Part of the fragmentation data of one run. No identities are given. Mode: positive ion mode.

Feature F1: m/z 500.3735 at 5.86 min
128.0695:999 100.0760:114 129.0741:113 500.3663:86 203.0519:71

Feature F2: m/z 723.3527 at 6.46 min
723.3563:999 561.3068:63 545.2444:46

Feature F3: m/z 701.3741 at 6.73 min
701.3722:999 287.2368:106 539.3174:80 379.2893:47 269.2267:39 245.2240:37 163.0582:26 540.3212:26 203.1745:17

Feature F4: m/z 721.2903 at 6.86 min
721.2917:999 237.0095:879 409.0244:719 329.0574:445 97.0278:260 391.0129:248 313.2741:228 703.2803:86 410.0276:82 330.0605:64

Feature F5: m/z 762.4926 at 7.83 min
184.0726:999 762.4946:254 575.5038:125 185.0756:70 576.5106:53

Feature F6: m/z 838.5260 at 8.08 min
184.0724:999 838.5227:278 575.5055:65 185.0777:55

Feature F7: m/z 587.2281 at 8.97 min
587.2298:999 511.2127:146 545.2590:142 527.2108:136 543.2419:134 483.2170:123 513.2228:119 485.2318:119 512.2164:109 484.2213:106

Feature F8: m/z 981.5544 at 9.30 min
981.5555:999 679.3380:64 781.5431:46 780.5503:46 333.2420:41 575.5018:30 599.5007:27 334.2304:26

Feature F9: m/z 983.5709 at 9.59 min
983.5708:999 679.3295:29 781.5619:28 575.5081:26

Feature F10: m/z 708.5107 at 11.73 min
607.3896:999 551.3294:765 663.4523:763 495.2664:552 664.4615:458 608.3967:332 552.3324:292 496.2681:200 439.2020:115 609.3950:82

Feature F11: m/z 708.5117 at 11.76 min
607.3904:999 663.4535:937 551.3280:856 495.2667:582 608.3958:464 664.4562:431 552.3293:308 496.2692:199 439.2057:101 665.4632:97

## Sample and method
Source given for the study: food metagenome
MS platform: maXis
Preparation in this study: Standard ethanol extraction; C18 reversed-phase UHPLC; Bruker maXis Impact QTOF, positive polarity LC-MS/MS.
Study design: Untargeted LC-MS/MS metabolomics of a wide range of fruit, vegetable and other plant foods extracted with ethanol, as part of the Global FoodOmics project. Runs are single food items, with solvent blanks and standard mixes; no treatment comparison is intended.
Extract: ethanol
Method: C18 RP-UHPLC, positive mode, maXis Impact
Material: 17 kombu dried kelp
Data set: GFOP - Food - Plate20 fruit/veg
Repository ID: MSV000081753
